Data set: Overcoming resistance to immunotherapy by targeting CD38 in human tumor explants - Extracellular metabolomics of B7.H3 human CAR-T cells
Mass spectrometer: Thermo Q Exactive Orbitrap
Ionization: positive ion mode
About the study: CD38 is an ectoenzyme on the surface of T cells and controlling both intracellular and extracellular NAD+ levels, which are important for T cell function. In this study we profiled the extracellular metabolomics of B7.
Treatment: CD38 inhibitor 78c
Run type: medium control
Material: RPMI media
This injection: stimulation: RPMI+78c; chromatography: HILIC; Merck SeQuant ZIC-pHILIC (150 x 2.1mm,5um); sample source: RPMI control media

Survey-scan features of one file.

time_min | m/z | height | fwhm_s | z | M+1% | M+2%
7.96 | 202.071 | 1.2e6 | 25 | - | - | -
7.96 | 244.079 | 6.2e5 | 14 | - | - | -
7.96 | 218.114 | 5.8e5 | 20 | - | - | -
7.96 | 450.177 | 4.8e5 | 10 | - | - | -
7.96 | 573.054 | 4.6e5 | 17 | - | - | -
7.96 | 274.128 | 3.7e5 | 8 | - | - | -
7.98 | 261.121 | 6.1e5 | 18 | - | - | -
7.98 | 277.089 | 4.6e5 | 12 | - | - | -
7.98 | 379.121 | 4.1e5 | 9 | - | - | -
8.00 | 406.080 | 1.9e6 | 10 | - | - | -
8.00 | 495.076 | 1.6e6 | 16 | 1 | 15 | -
8.00 | 302.071 | 1.5e6 | 20 | - | - | -
8.00 | 578.156 | 1.4e6 | 10 | - | - | -
8.00 | 307.026 | 8.5e5 | 21 | - | - | -
8.00 | 494.080 | 7.4e5 | 16 | - | - | -
8.00 | 595.126 | 6.9e5 | 10 | - | - | -
8.00 | 165.051 | 4.4e5 | 21 | - | - | -
8.00 | 97.029 | 4.3e5 | 15 | - | - | -
8.00 | 511.050 | 3.7e5 | 15 | - | - | -
8.00 | 682.128 | 3.5e5 | 12 | - | - | -
8.00 | 402.082 | 3.5e5 | 15 | - | - | -
8.02 | 579.152 | 2.7e6 | 9 | 1 | 25 | -
8.02 | 145.050 | 2.2e6 | 15 | - | - | -
8.02 | 85.029 | 1.5e6 | 17 | - | - | -
8.02 | 127.039 | 1.5e6 | 16 | - | - | -
8.02 | 176.105 | 1.5e6 | 14 | - | - | -
8.02 | 382.152 | 5.5e5 | 17 | - | - | -
8.02 | 163.060 | 4.8e5 | 16 | - | - | -
8.02 | 305.146 | 4.8e5 | 15 | - | - | -
8.02 | 488.179 | 4.4e5 | 14 | - | - | -
8.02 | 281.030 | 4.1e5 | 16 | - | - | -
8.02 | 376.102 | 4.0e5 | 9 | - | - | -
8.03 | 147.022 | 2.7e6 | 21 | - | - | -
8.03 | 195.038 | 2.2e6 | 12 | - | - | -
8.03 | 197.090 | 1.8e6 | 15 | - | - | -
8.03 | 216.098 | 1.2e6 | 10 | - | - | -
8.03 | 490.121 | 9.9e5 | 18 | - | - | -
8.03 | 469.080 | 8.2e5 | 13 | - | - | -
8.03 | 385.004 | 5.3e5 | 21 | - | - | -
8.03 | 394.083 | 5.0e5 | 22 | - | - | -
8.03 | 489.125 | 4.9e5 | 16 | - | - | -
8.03 | 365.156 | 4.2e5 | 26 | - | - | -
8.03 | 520.146 | 3.9e5 | 9 | - | - | -
8.03 | 406.133 | 3.6e5 | 9 | - | - | -
8.03 | 211.012 | 3.4e5 | 6 | - | - | -
8.05 | 258.109 | 1.5e6 | 15 | - | - | -
8.05 | 472.184 | 1.3e6 | 10 | - | - | -
8.05 | 155.045 | 1.3e6 | 15 | - | - | -
8.05 | 156.102 | 1.2e6 | 13 | - | - | -
8.05 | 222.043 | 6.8e5 | 24 | - | - | -
8.05 | 462.153 | 6.4e5 | 15 | - | - | -
8.05 | 574.197 | 5.8e5 | 13 | - | - | -
8.05 | 358.125 | 5.1e5 | 45 | - | - | -
8.05 | 166.071 | 4.7e5 | 24 | - | - | -
8.05 | 232.093 | 3.6e5 | 16 | - | - | -
8.07 | 185.092 | 3.6e6 | 24 | - | - | -
8.07 | 138.066 | 3.6e6 | 9 | - | - | -
8.07 | 152.082 | 3.4e6 | 5 | - | - | -
8.07 | 125.071 | 3.3e6 | 5 | - | - | -
8.07 | 166.098 | 3.2e6 | 5 | - | - | -
8.07 | 413.084 | 3.2e6 | 5 | - | - | -
8.07 | 190.108 | 3.2e6 | 61 | - | - | -
8.07 | 173.129 | 3.0e6 | 8 | - | - | -
8.07 | 143.082 | 2.8e6 | 5 | - | - | -
8.07 | 184.108 | 2.8e6 | 5 | - | - | -
8.07 | 203.103 | 2.7e6 | 5 | - | - | -
8.07 | 175.099 | 2.6e6 | 7 | - | - | -
8.07 | 205.097 | 2.5e6 | 5 | - | - | -
8.07 | 158.093 | 2.5e6 | 5 | - | - | -
8.07 | 207.124 | 2.4e6 | 6 | - | - | -
8.07 | 182.092 | 2.4e6 | 6 | - | - | -
8.07 | 229.155 | 2.4e6 | 5 | - | - | -
8.07 | 280.140 | 2.3e6 | 5 | - | - | -
8.07 | 164.093 | 2.3e6 | 5 | - | - | -
8.07 | 294.155 | 2.2e6 | 5 | - | - | -
8.07 | 232.119 | 2.2e6 | 5 | - | - | -
8.07 | 115.087 | 2.1e6 | 5 | - | - | -
8.07 | 155.082 | 2.1e6 | 10 | - | - | -
8.07 | 262.129 | 2.1e6 | 5 | - | - | -
8.07 | 129.102 | 2.1e6 | 10 | - | - | -
8.07 | 353.117 | 2.1e6 | 6 | - | - | -
8.07 | 173.092 | 2.1e6 | 5 | - | - | -
8.07 | 500.216 | 2.0e6 | 5 | - | - | -
8.07 | 157.097 | 2.0e6 | 7 | - | - | -
8.07 | 218.104 | 1.9e6 | 13 | - | - | -
8.07 | 550.195 | 1.9e6 | 15 | - | - | -
8.07 | 245.114 | 1.8e6 | 5 | - | - | -
8.07 | 368.136 | 1.7e6 | 12 | - | - | -
8.07 | 111.055 | 1.7e6 | 5 | - | - | -
8.07 | 222.097 | 1.6e6 | 22 | - | - | -
8.07 | 196.108 | 1.6e6 | 5 | - | - | -
8.07 | 145.098 | 1.6e6 | 5 | - | - | -
8.07 | 216.124 | 1.6e6 | 5 | - | - | -
8.07 | 133.032 | 1.6e6 | 5 | - | - | -
8.07 | 188.092 | 1.6e6 | 7 | - | - | -
8.07 | 137.046 | 1.6e6 | 5 | - | - | -
8.07 | 261.145 | 1.5e6 | 6 | - | - | -
8.07 | 243.098 | 1.5e6 | 14 | - | - | -
8.07 | 212.103 | 1.5e6 | 7 | - | - | -
8.07 | 215.103 | 1.4e6 | 5 | - | - | -
